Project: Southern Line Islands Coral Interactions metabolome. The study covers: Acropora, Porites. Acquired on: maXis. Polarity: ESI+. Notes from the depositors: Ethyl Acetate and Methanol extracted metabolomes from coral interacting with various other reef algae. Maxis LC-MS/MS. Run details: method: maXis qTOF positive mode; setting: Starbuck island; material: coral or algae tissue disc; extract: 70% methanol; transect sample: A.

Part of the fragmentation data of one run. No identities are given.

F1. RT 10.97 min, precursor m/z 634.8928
• 226.9537;100
• 158.9641;47
• 362.9283;19
• 631.5616;16
• 631.4305;9
• 632.5466;9
• 169.0886;8
• 283.1538;8
• 631.4928;8
• 615.3917;8
• 632.4858;8
• 266.1783;7
• 569.4845;7
• 117.0993;7
• 498.3294;7
• 632.4363;7
• 176.8599;7
• 347.3769;7
• 84.0340;7
• 123.1169;7
• 157.1035;7
• 198.9942;7

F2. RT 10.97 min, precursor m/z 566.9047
• 226.9523;100
• 158.9639;48
• 563.3794;25
• 564.3814;19
• 565.3311;19
• 227.9496;17
• 520.5783;16
• 284.2903;13
• 565.2563;12
• 289.1838;10
• 543.6802;10
• 155.1141;10
• 453.4857;9
• 255.1206;9
• 432.2102;9
• 193.0838;9
• 285.2960;9
• 226.2580;8
• 290.3629;8
• 363.3403;8
• 117.0261;8
• 182.0804;8

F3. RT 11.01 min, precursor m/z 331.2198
• 315.1961;100
• 109.1184;97
• 191.0703;93
• 134.0353;92
• 91.0551;81
• 274.1341;76
• 213.0796;71
• 301.2170;71
• 132.9866;69
• 273.0905;63
• 209.8755;59
• 275.1533;59
• 290.1528;59
• 329.2016;53
• 216.1732;51
• 243.0732;47
• 243.1135;46
• 129.0455;42
• 220.8955;41
• 273.1398;36
• 326.4071;25

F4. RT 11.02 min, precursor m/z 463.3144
• 461.3603;100
• 403.2516;39
• 277.1775;37
• 461.2673;36
• 461.2935;34
• 460.3463;33
• 365.9439;29
• 247.1645;29
• 156.0800;27
• 443.3415;27
• 253.1416;26
• 307.1912;26
• 249.1157;25
• 401.2577;25
• 445.1789;25
• 241.0789;24
• 461.1770;24
• 145.0240;24
• 209.0719;24
• 237.1151;23
• 339.1908;23
• 111.0793;23

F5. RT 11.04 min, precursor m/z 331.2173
• 117.0001;100
• 172.1221;98
• 75.0433;94
• 119.0868;94
• 232.1120;89
• 198.1273;87
• 231.1154;87
• 190.1604;85
• 329.1880;85
• 263.1117;79
• 251.1570;77
• 291.1158;74
• 329.2244;70
• 123.1167;62
• 303.1574;51
• 328.1311;47

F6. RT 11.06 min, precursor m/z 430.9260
• 158.9655;100
• 429.2691;48
• 226.9495;45
• 253.1544;39
• 265.1513;37
• 415.2839;29
• 317.1702;28
• 373.2974;27
• 237.1482;27
• 373.1977;27
• 429.3756;27
• 346.2754;26
• 237.8874;25
• 295.1093;25
• 107.0849;25
• 107.9301;25
• 157.0808;25
• 193.0918;25
• 264.1328;25
• 287.1292;25
• 316.1643;25
• 159.9794;24

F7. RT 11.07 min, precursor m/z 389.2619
• 387.2268;100
• 215.7720;58
• 371.2122;56
• 137.0980;49
• 279.1154;47
• 283.1533;44
• 205.0988;38
• 350.1603;38
• 188.9792;38
• 348.1966;38
• 387.1743;38
• 203.1056;36
• 333.1433;36
• 319.1547;35
• 331.1881;35
• 333.2050;35
• 193.0798;34
• 207.1047;34
• 387.2766;34
• 139.1076;33
• 238.0932;33
• 320.1297;33

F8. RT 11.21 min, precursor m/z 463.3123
• 461.2786;100
• 223.0956;55
• 443.3498;53
• 379.2899;47
• 461.3457;46
• 221.1261;38
• 389.2795;36
• 403.3253;36
• 165.0906;35
• 155.1121;34
• 277.2336;34
• 109.0985;32
• 341.2500;31
• 345.2138;31
• 395.2340;31
• 449.2233;31
• 214.2606;30
• 365.1407;30
• 338.1612;29
• 375.2964;29
• 406.1581;29
• 429.2773;29

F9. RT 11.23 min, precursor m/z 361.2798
• 158.9635;100
• 193.1139;37
• 91.0529;33
• 248.1725;29
• 151.0410;29
• 359.1425;28
• 235.0920;27
• 149.1269;27
• 262.1923;27
• 359.2500;27
• 303.1849;26
• 249.1831;25
• 259.1556;25
• 313.1985;24
• 345.2096;24
• 275.1661;24
• 295.1300;24
• 109.1035;23
• 326.7444;23
• 248.2101;23
• 301.1472;23
• 335.1698;23

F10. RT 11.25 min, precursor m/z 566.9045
• 226.9520;100
• 563.3732;16
• 564.3828;15
• 565.3759;14
• 158.9641;13
• 510.5566;13
• 520.5726;11
• 284.2885;10
• 137.1335;10
• 464.5204;10
• 278.8662;8
• 183.0995;8
• 269.1411;8
• 124.0526;8
• 295.1471;8
• 565.2385;7
• 99.0536;7
• 205.0762;7
• 137.0589;7
• 284.1423;7
• 254.2895;7
• 296.3279;7

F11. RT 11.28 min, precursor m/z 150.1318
• 135.1067;100
• 106.0660;70
• 133.0747;68
• 134.0971;58
• 120.0861;52
• 136.1068;47
• 121.0760;41
• 94.0613;37
• 93.0602;32
• 119.0589;31
• 107.0699;29
• 83.0282;28
• 136.0685;22

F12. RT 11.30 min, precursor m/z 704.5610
• 226.9504;100
• 462.2832;32
• 434.2897;31
• 322.1628;28
• 294.9394;27
• 350.1597;25
• 362.9249;21
• 304.1548;18
• 286.1418;16
• 435.2915;16
• 416.2744;15
• 701.5384;15
• 702.6254;12
• 463.2934;12
• 158.9685;11
• 592.4300;11
• 227.9514;10
• 279.0864;10
• 305.1527;9
• 245.1158;9
• 462.2274;9
• 701.6210;9

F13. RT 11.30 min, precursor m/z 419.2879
• 417.2578;100
• 417.4207;79
• 417.3007;73
• 263.1668;55
• 360.2510;53
• 416.4216;52
• 417.4276;52
• 223.0956;50
• 365.2281;48
• 399.3319;48
• 189.0862;47
• 191.1114;46
• 165.0906;45
• 345.2175;45
• 321.1837;44
• 332.2689;43
• 361.2830;42
• 237.0719;41
• 249.1835;41
• 283.0499;41
• 197.1119;40
• 289.1566;40

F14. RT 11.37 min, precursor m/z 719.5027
• 226.9518;100
• 716.5444;64
• 716.6012;56
• 717.5473;52
• 185.1306;42
• 109.1017;38
• 715.5041;38
• 337.1703;38
• 716.5052;37
• 95.0870;35
• 391.1732;35
• 155.0820;34
• 336.1879;34
• 473.3305;34
• 157.1235;34
• 717.6846;32
• 248.2013;32
• 489.4920;32
• 242.9247;31
• 716.3948;31
• 431.9282;30
• 263.1251;30

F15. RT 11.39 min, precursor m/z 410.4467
• 158.1540;100
• 159.1564;13
• 186.1855;11
• 172.1701;9
• 98.1072;4
• 140.1428;4
• 310.3175;3
• 222.1068;3
• 225.1068;3
• 187.1906;3
• 164.1050;3
• 159.1896;3
• 251.1101;3
• 301.1270;3
• 304.1671;3
• 223.1376;3
• 229.1050;3
• 123.1213;3
• 273.2054;3
• 298.2088;3
• 138.1237;3
• 175.0330;3

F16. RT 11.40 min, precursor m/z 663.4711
• 551.3305;100
• 495.2627;93
• 607.3948;74
• 496.2706;43
• 552.3292;38
• 661.4757;24
• 325.0573;22
• 553.3442;20
• 243.1289;20
• 293.3346;20
• 497.2680;20
• 609.4025;20
• 364.1412;19
• 493.5734;18
• 661.4639;18
• 226.9504;18
• 325.6881;18
• 552.3757;18
• 661.4445;18
• 541.4523;17
• 661.4023;17
• 563.4784;17

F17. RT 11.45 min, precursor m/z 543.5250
• 541.4999;100
• 541.2852;45
• 519.6661;44
• 331.1851;43
• 305.2127;39
• 541.4124;39
• 488.0529;38
• 193.0865;37
• 247.0517;35
• 274.1010;35
• 492.0269;35
• 122.0952;34
• 271.1630;34
• 308.7942;34
• 298.1950;32
• 111.0037;32
• 417.3042;32
• 149.1223;31
• 263.2218;31
• 275.1927;31
• 298.9137;31
• 485.4276;31

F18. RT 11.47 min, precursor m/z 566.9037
• 226.9519;100
• 158.9638;28
• 564.3734;27
• 563.3785;26
• 565.3757;19
• 282.3122;16
• 483.2678;12
• 235.1282;12
• 159.0780;11
• 254.2867;11
• 284.2891;11
• 510.5534;11
• 163.0741;10
• 211.0969;10
• 326.3531;10
• 564.8147;10
• 283.3214;10
• 461.4035;10
• 101.0586;9
• 305.2755;9
• 376.2612;9
• 131.0086;9

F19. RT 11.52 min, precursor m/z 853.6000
• 187.0990;100
• 851.8430;88
• 851.6653;85
• 361.2728;81
• 582.4769;81
• 783.9957;81
• 659.3923;80
• 191.1636;78
• 123.0903;76
• 189.1327;76
• 192.1335;76
• 146.9839;75
• 400.2830;75
• 446.8803;75
• 578.8895;75
• 685.4529;75
• 851.7610;75
• 128.9527;73
• 164.1202;71
• 190.1592;71
• 430.9135;71
• 655.5648;71

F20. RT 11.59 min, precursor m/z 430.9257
• 158.9652;100
• 373.2780;59
• 298.7170;45
• 261.1394;43
• 296.6806;39
• 255.0547;38
• 179.1005;36
• 245.0750;36
• 278.1883;36
• 191.1771;34
• 155.0642;33
• 194.1275;33
• 161.0215;33
• 273.3332;33
• 277.1270;33
• 294.1374;32
• 205.1159;31
• 293.1669;31
• 314.2102;31
• 207.9533;30
• 345.1947;30
• 189.1269;30

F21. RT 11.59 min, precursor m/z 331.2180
• 240.2672;100
• 305.1565;98
• 109.0994;95
• 162.0333;95
• 205.0589;95
• 205.1216;93
• 329.1906;93
• 92.9850;91
• 273.1720;88
• 121.0648;86
• 241.8391;81
• 129.0406;60
• 195.1020;58
• 219.0411;58
• 327.8209;42

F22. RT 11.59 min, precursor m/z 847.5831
• 185.1139;100
• 685.4316;73
• 189.1349;54
• 187.0931;38
• 203.0999;35
• 182.1860;32
• 186.1126;27
• 255.1691;27
• 362.9323;27
• 686.4509;26
• 426.6783;25
• 225.1064;24
• 265.1688;22
• 422.8839;22
• 626.5944;22
• 745.5135;22
• 183.0885;21
• 186.1552;21
• 389.2261;21
• 263.1244;21
• 377.1913;20
• 409.1954;20

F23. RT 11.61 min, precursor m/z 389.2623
• 387.2356;100
• 249.1515;39
• 341.1792;36
• 105.0648;35
• 346.3121;35
• 349.7318;35
• 331.1516;35
• 221.8660;34
• 175.0272;33
• 333.1938;33
• 354.6734;32
• 387.2807;32
• 109.0639;31
• 131.0857;31
• 289.1796;31
• 275.0335;30
• 350.7992;30
• 178.9890;29
• 286.1685;29
• 313.1842;28
• 150.0933;27
• 332.2427;27

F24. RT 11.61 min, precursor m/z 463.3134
• 461.2682;100
• 461.3349;91
• 279.2115;52
• 461.7869;52
• 461.3615;50
• 401.3129;49
• 122.0434;48
• 235.1324;48
• 233.0435;44
• 337.1642;43
• 419.2978;42
• 162.1269;41
• 379.0952;41
• 460.4235;40
• 87.0080;39
• 405.2321;38
• 445.3496;37
• 247.1668;36
• 345.2684;36
• 156.0795;35
• 158.9596;35
• 290.6979;35

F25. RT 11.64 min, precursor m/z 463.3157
• 193.0865;100
• 461.2726;91
• 461.3620;79
• 461.3275;74
• 251.1604;65
• 401.2325;62
• 209.0803;56
• 446.3340;55
• 461.1987;52
• 460.3084;51
• 165.1034;50
• 253.1054;50
• 461.3110;50
• 347.7923;49
• 111.0037;47
• 191.0619;47
• 233.1169;45
• 261.1463;45
• 309.1738;45
• 129.9559;44
• 351.2230;44
• 404.3175;44

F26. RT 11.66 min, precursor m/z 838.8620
• 226.9514;100
• 430.9138;81
• 498.9059;40
• 362.9248;36
• 566.8888;23
• 158.9648;22
• 522.5911;21
• 431.9117;20
• 181.1280;18
• 509.5835;18
• 300.1741;16
• 481.2870;16
• 836.6136;14
• 123.0902;14
• 239.1232;13
• 495.5601;13
• 766.1644;12
• 297.0821;12
• 669.5809;12
• 373.2091;12
• 432.9837;12
• 523.5900;12

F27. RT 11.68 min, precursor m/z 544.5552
• 541.5031;100
• 123.0415;90
• 542.3587;85
• 135.0044;83
• 279.0886;67
• 417.4009;66
• 483.4109;64
• 133.0872;59
• 432.3788;59
• 484.0062;58
• 511.8319;57
• 136.1097;56
• 361.1613;56
• 137.1054;55
• 247.1200;55
• 289.1425;55
• 413.2474;55
• 417.3115;55
• 460.2529;55
• 542.8207;55
• 273.1719;54
• 227.1985;53

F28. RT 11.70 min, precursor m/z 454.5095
• 254.2826;100
• 226.2557;89
• 436.4844;84
• 399.2491;80
• 258.2787;76
• 138.1028;67
• 284.3008;66
• 155.1094;61
• 227.2582;61
• 125.0214;59
• 327.1125;58
• 113.0663;56
• 168.1068;56
• 361.3329;56
• 419.2751;55
• 153.0835;53
• 198.2260;53
• 230.2424;53
• 395.2228;53
• 434.2365;53
• 235.0968;52
• 336.1846;52

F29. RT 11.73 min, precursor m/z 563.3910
• 226.9523;100
• 158.9649;43
• 284.2946;32
• 561.4299;28
• 561.3533;25
• 282.3125;20
• 560.4496;19
• 283.3316;15
• 510.5467;15
• 223.1524;15
• 361.2835;15
• 158.9948;14
• 241.1161;13
• 529.8018;13
• 561.4803;13
• 539.0222;13
• 128.9529;12
• 281.1682;12
• 427.3107;12
• 461.4466;12
• 369.1187;12
• 74.0246;12

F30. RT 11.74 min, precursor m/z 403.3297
• 401.2269;100
• 401.3048;96
• 277.1445;62
• 151.0732;57
• 135.0072;55
• 205.8127;54
• 317.2071;54
• 331.2177;54
• 263.1169;52
• 139.0751;51
• 237.1887;51
• 279.1561;51
• 343.2000;51
• 110.0706;50
• 345.1654;50
• 347.2574;50
• 155.1044;49
• 162.0490;49
• 158.9627;48
• 209.0748;48
• 245.1069;48
• 247.0958;48

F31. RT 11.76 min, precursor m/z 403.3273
• 401.2983;100
• 223.0933;97
• 193.0844;94
• 303.2383;80
• 132.9823;77
• 343.2216;77
• 255.1545;75
• 277.0986;72
• 345.1828;69
• 259.0255;67
• 317.2425;67
• 125.1015;64
• 329.1752;61
• 301.1313;59
• 313.1966;59
• 387.2515;59
• 95.0659;58
• 134.9956;58
• 284.2609;56
• 335.1823;56
• 361.3069;56
• 226.2526;55

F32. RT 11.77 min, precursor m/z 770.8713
• 226.9523;100
• 362.9252;81
• 430.9146;63
• 768.6395;19
• 294.9399;18
• 768.7318;16
• 645.4911;15
• 768.5190;15
• 498.9045;14
• 634.8806;14
• 767.6278;14
• 264.1342;14
• 158.9665;13
• 284.9091;12
• 736.4755;12
• 347.1861;12
• 679.4937;12
• 186.1210;11
• 232.1950;11
• 359.2139;11
• 494.5574;11
• 615.5471;11

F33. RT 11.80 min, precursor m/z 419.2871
• 417.2929;100
• 417.2451;83
• 417.3373;78
• 123.0795;66
• 359.2473;66
• 331.3086;65
• 277.1329;64
• 209.1669;59
• 140.0815;57
• 329.2794;57
• 347.2549;57
• 296.1539;56
• 206.0926;55
• 241.1285;55
• 293.1338;55
• 371.1596;53
• 233.1073;52
• 361.2421;52
• 357.1755;50
• 250.1902;49
• 138.0279;48
• 179.0691;48

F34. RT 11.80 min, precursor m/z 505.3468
• 503.3238;100
• 503.2869;77
• 503.4038;56
• 362.3853;46
• 407.2772;45
• 291.2274;44
• 461.3549;44
• 254.2424;44
• 419.2749;41
• 206.1583;40
• 443.3534;40
• 490.4880;38
• 133.0854;37
• 222.0537;36
• 301.1743;36
• 381.1844;36
• 303.0472;35
• 371.1711;35
• 477.9885;35
• 175.1411;35
• 179.0798;35
• 233.1112;35

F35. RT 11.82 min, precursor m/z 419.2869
• 417.2937;100
• 193.0791;93
• 417.2510;55
• 293.1715;54
• 231.1010;42
• 347.2069;42
• 219.0567;40
• 317.2032;40
• 215.0250;39
• 315.2177;39
• 321.2464;39
• 333.1590;39
• 209.0750;37
• 349.1961;36
• 358.2147;36
• 311.1530;35
• 335.1236;35
• 337.3206;34
• 353.1586;34
• 151.0342;34
• 167.1405;34
• 217.0887;34

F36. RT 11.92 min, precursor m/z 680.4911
• 551.3286;100
• 608.3953;100
• 270.9783;99
• 677.4419;87
• 135.0050;82
• 355.0651;79
• 158.9657;78
• 552.3275;78
• 359.0266;72
• 663.4537;71
• 239.0948;62
• 607.3922;60
• 663.4631;60
• 226.9500;55
• 651.8752;55
• 678.9511;52
• 467.8079;51
• 343.0537;49
• 477.2046;49
• 421.2448;48
• 600.3756;48
• 291.1805;47

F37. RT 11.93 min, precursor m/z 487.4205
• 485.3200;100
• 485.3949;95
• 419.2767;77
• 485.2602;70
• 333.2126;62
• 167.0655;52
• 375.2113;50
• 375.2730;50
• 261.1494;50
• 205.1503;48
• 483.6742;47
• 177.0874;45
• 400.2231;45
• 429.3276;45
• 485.3594;45
• 157.0809;44
• 264.1395;44
• 281.1343;44
• 427.2176;44
• 249.1799;42
• 419.3149;42
• 401.3005;41

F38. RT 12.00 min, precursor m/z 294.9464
• 158.9638;100
• 293.1319;39
• 293.1610;35
• 90.9827;31
• 156.9161;23
• 219.1442;23
• 155.0692;22
• 165.0877;22
• 225.0227;22
• 181.0799;22
• 237.1205;21
• 164.9906;20
• 194.9880;20
• 253.1036;19
• 225.1063;18
• 235.1402;18
• 238.1821;18
• 132.9908;17
• 160.1362;17
• 132.0766;17
• 135.0090;17
• 233.0527;17

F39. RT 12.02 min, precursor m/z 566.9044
• 226.9524;100
• 158.9650;22
• 282.3185;20
• 564.3836;19
• 564.5975;13
• 284.2947;12
• 141.1152;10
• 565.3793;9
• 565.3314;9
• 183.2292;9
• 564.3416;9
• 226.9083;8
• 564.4247;8
• 123.1457;8
• 173.8870;8
• 512.5409;8
• 209.1554;8
• 370.4046;8
• 165.0934;7
• 340.3833;7
• 563.3898;7
• 367.0910;7

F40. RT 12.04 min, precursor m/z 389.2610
• 178.9920;100
• 387.2284;86
• 329.2434;46
• 126.1388;43
• 387.3097;42
• 119.0893;38
• 295.2470;38
• 341.2248;38
• 276.1336;37
• 215.1300;36
• 234.0665;34
• 245.1506;34
• 253.1088;34
• 292.1908;34
• 245.1880;33
• 262.1435;33
• 327.2205;33
• 188.9881;32
• 341.1844;32
• 161.0599;31
• 251.0852;31
• 329.2001;31

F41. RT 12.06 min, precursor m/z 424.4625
• 172.1699;100
• 200.2009;32
• 173.1752;14
• 150.1010;11
• 422.2507;10
• 107.9695;10
• 155.1622;10
• 139.1126;9
• 223.1122;9
• 95.0889;9
• 96.0891;8
• 123.0396;8
• 123.0787;8
• 237.1027;8
• 322.1419;8
• 319.1837;8
• 329.1888;8
• 97.1004;8
• 289.1161;8
• 407.2459;8
• 188.0750;7
• 190.1909;7

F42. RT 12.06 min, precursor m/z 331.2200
• 329.1924;100
• 122.1031;94
• 193.0807;80
• 259.1465;70
• 179.0690;66
• 268.2605;62
• 157.1010;61
• 188.0150;61
• 260.2338;55
• 119.0848;52
• 300.1573;50
• 313.1780;44
• 207.1194;42
• 328.8169;41
• 124.1193;36
• 327.9405;36

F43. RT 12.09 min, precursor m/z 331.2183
• 240.2680;100
• 200.1105;89
• 205.0794;78
• 202.1202;76
• 155.0423;72
• 248.1355;68
• 216.1820;67
• 329.1925;63
• 211.1375;59
• 263.0928;59
• 252.7719;54
• 257.1129;54
• 185.1090;43
• 193.1227;43
• 265.1339;37
• 113.0874;24
• 306.8808;11

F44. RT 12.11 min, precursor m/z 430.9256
• 158.9650;100
• 90.9777;48
• 226.9523;28
• 311.2966;21
• 429.2865;20
• 429.2450;18
• 429.3141;18
• 345.1327;18
• 274.1670;16
• 103.9582;16
• 259.1017;15
• 413.3174;15
• 147.0878;15
• 221.8638;15
• 251.1196;15
• 249.0737;14
• 345.2288;14
• 135.0742;14
• 237.1211;14
• 283.2577;14
• 387.2192;14
• 303.1891;13

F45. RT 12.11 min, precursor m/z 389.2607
• 193.0858;100
• 277.1808;95
• 387.2438;92
• 288.1728;86
• 150.0279;85
• 249.1070;77
• 161.0894;75
• 333.2000;74
• 298.8141;72
• 122.0965;71
• 133.0233;71
• 171.1368;69
• 219.1311;69
• 233.1566;69
• 164.0847;63
• 373.2367;63
• 149.0252;62
• 235.1303;62
• 251.0818;62
• 121.9800;60
• 255.0204;58
• 167.0889;57

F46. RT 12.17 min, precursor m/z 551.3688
• 282.3166;100
• 534.5602;89
• 254.2854;71
• 549.4349;51
• 549.2781;49
• 163.0082;46
• 345.2291;43
• 207.1380;42
• 464.5123;42
• 548.3611;42
• 270.3208;40
• 490.2986;40
• 179.0665;38
• 480.3935;37
• 482.2624;36
• 356.9462;35
• 549.3538;35
• 366.3250;33
• 483.3251;33
• 548.8490;33
• 139.1104;33
• 197.1066;33

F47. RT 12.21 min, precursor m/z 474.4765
• 415.3541;100
• 472.3544;67
• 472.4897;67
• 221.1202;61
• 293.1607;61
• 172.1088;59
• 74.0742;51
• 413.3474;50
• 289.1432;50
• 135.0764;49
• 334.2018;49
• 417.2514;49
• 177.1670;48
• 405.1960;48
• 163.1427;47
• 457.3185;47
• 207.1337;46
• 205.0108;45
• 275.1592;45
• 162.1324;44
• 277.1707;44
• 318.2599;44

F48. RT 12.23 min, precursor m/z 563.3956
• 226.9522;100
• 158.9648;41
• 561.3535;32
• 263.1538;18
• 560.5270;15
• 520.5707;14
• 284.2936;13
• 363.1769;13
• 511.5626;13
• 560.4256;12
• 181.0799;12
• 240.2665;12
• 249.0797;12
• 123.0417;12
• 197.7999;12
• 561.8563;12
• 108.0770;11
• 253.1350;11
• 417.2756;11
• 474.4088;11
• 104.9916;11
• 475.3196;11

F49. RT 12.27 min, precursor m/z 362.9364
• 361.2690;100
• 361.2304;68
• 158.9644;54
• 226.9510;19
• 361.1614;14
• 360.1505;10
• 307.1490;10
• 247.9921;10
• 90.9766;9
• 305.2209;9
• 317.2429;9
• 231.0107;9
• 361.1143;9
• 123.1151;9
• 137.0567;9
• 191.1122;9
• 163.0670;9
• 178.0882;9
• 321.1579;9
• 251.1212;8
• 360.3545;8
• 303.2009;8

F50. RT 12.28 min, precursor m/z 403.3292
• 401.3013;100
• 401.2718;94
• 158.9656;53
• 244.2141;50
• 315.2325;50
• 343.2323;50
• 240.2522;49
• 289.2120;49
• 297.1728;49
• 303.2317;48
• 205.0785;47
• 235.1340;46
• 266.9884;44
• 346.2412;44
• 251.1316;43
• 308.6765;43
• 329.1972;43
• 179.0004;42
• 206.1246;42
• 261.1538;42
• 388.2395;42
• 238.9952;41

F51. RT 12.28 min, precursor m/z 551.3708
• 254.2835;100
• 549.3742;86
• 493.5490;82
• 282.3127;58
• 534.5579;57
• 548.4374;55
• 548.6049;54
• 270.3146;50
• 465.5225;50
• 149.0670;47
• 548.3563;44
• 549.8523;43
• 226.9527;41
• 379.2062;40
• 482.2287;39
• 548.4029;38
• 549.4368;38
• 111.1175;37
• 174.9389;37
• 175.1390;37
• 256.2942;37
• 266.2864;37

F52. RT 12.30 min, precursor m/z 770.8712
• 226.9517;100
• 362.9270;37
• 294.9359;24
• 430.9090;23
• 243.1724;17
• 522.5975;15
• 767.6898;14
• 363.9341;12
• 227.9597;12
• 767.6284;11
• 732.9718;10
• 389.3134;10
• 567.9379;10
• 700.6605;10
• 443.3582;10
• 158.9659;9
• 547.5111;9
• 137.0591;9
• 241.1870;9
• 337.1906;9
• 459.4091;9
• 139.9142;9

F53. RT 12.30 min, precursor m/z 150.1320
• 133.0768;100
• 135.1039;64
• 121.0753;54
• 134.0970;49
• 136.1120;38
• 106.0512;33
• 108.0771;30
• 132.0769;30
• 136.0823;28
• 119.0566;28
• 120.0773;8

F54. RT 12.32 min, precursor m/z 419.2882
• 417.2951;100
• 417.2574;78
• 165.0894;61
• 249.1486;46
• 357.3099;42
• 111.0203;34
• 289.1088;33
• 233.1166;32
• 289.1799;32
• 364.2241;32
• 365.2238;31
• 248.1694;31
• 277.1819;31
• 143.0983;30
• 158.9622;30
• 185.1086;30
• 170.1796;29
• 177.1217;29
• 195.0576;29
• 281.1774;29
• 209.0800;28
• 307.1500;28

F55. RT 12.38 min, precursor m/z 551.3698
• 282.3142;100
• 254.2848;86
• 549.3662;45
• 256.2600;44
• 326.1691;43
• 123.0372;41
• 452.2863;41
• 464.5208;41
• 191.1781;40
• 197.0809;40
• 335.1845;40
• 459.4637;40
• 534.5575;40
• 549.4152;40
• 487.4104;39
• 175.1486;38
• 321.2025;38
• 414.2680;38
• 548.4041;38
• 430.2257;37
• 457.2990;37
• 291.1634;37

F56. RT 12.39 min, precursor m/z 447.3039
• 445.3652;100
• 445.2765;83
• 387.2375;66
• 445.3369;60
• 399.2374;55
• 158.9612;52
• 179.0692;36
• 263.1643;36
• 179.1477;35
• 361.1136;34
• 427.2517;34
• 311.3743;33
• 377.2206;33
• 384.1788;32
• 310.1288;32
• 389.3416;32
• 353.2447;31
• 375.3049;31
• 390.3397;31
• 305.1265;31
• 335.1820;31
• 347.2960;31

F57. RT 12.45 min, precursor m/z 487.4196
• 485.3598;100
• 485.3917;87
• 153.0512;67
• 387.2894;50
• 361.1922;48
• 195.0662;45
• 289.1532;45
• 431.2781;44
• 333.1747;41
• 406.4067;41
• 427.2507;41
• 429.2524;41
• 191.1059;40
• 233.1139;39
• 117.0949;37
• 225.1067;37
• 373.2940;37
• 423.1958;37
• 485.7821;37
• 277.1782;37
• 283.0867;36
• 431.4035;36

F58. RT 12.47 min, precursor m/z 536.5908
• 284.2921;100
• 495.2557;68
• 255.2900;58
• 256.2600;56
• 492.5474;55
• 282.3157;53
• 471.3635;51
• 110.1079;47
• 534.5479;47
• 123.0437;46
• 195.8394;44
• 251.1127;43
• 272.1762;43
• 125.1300;42
• 336.8808;42
• 391.2048;42
• 151.1559;41
• 311.1063;40
• 487.8145;40
• 166.0892;39
• 405.3755;39
• 186.8783;38

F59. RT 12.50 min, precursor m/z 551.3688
• 549.3620;100
• 464.5206;80
• 282.3111;77
• 481.2630;75
• 254.2821;71
• 549.4767;68
• 492.5546;62
• 549.5843;62
• 371.2274;59
• 483.3739;56
• 292.3019;53
• 535.5372;53
• 451.0550;48
• 222.1152;46
• 286.3134;46
• 164.1072;45
• 165.0877;45
• 125.1277;44
• 155.1088;44
• 240.2692;44
• 280.3035;44
• 282.1827;44

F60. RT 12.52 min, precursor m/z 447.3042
• 445.2718;100
• 445.3523;76
• 389.2961;60
• 445.3199;57
• 237.1051;46
• 387.2483;36
• 389.2727;36
• 107.9672;32
• 359.2536;31
• 160.9684;29
• 175.9554;28
• 304.1975;28
• 413.7574;28
• 232.1481;28
• 201.1530;27
• 241.0411;27
• 303.1917;27
• 138.9784;27
• 198.0571;27
• 371.1736;27
• 403.3262;27
• 331.2531;26

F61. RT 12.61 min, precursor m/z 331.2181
• 120.8460;100
• 275.1562;70
• 277.1406;67
• 121.1043;65
• 129.0566;65
• 313.1460;63
• 260.1436;59
• 315.1568;56
• 205.0392;52
• 207.0991;52
• 329.1054;51
• 107.0861;49
• 170.1045;49
• 109.0683;37
• 276.2004;25
• 259.1462;24
• 231.0036;22
• 284.3571;16

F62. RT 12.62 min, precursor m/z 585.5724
• 583.5391;100
• 583.3921;92
• 583.8950;78
• 451.2538;74
• 226.9528;57
• 393.1907;54
• 242.9252;50
• 452.2484;44
• 583.4839;44
• 279.2054;35
• 340.9189;32
• 269.1411;31
• 503.3551;30
• 319.2403;29
• 235.1298;28
• 540.3804;28
• 254.2906;28
• 459.9888;28
• 583.2455;28
• 279.1588;27
• 361.2450;27
• 493.5862;27

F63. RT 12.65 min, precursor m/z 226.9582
• 171.1051;100
• 130.1577;50
• 151.1119;41
• 172.1037;31
• 183.0804;31
• 187.1178;30
• 91.1042;27
• 159.0851;20
• 120.0791;16
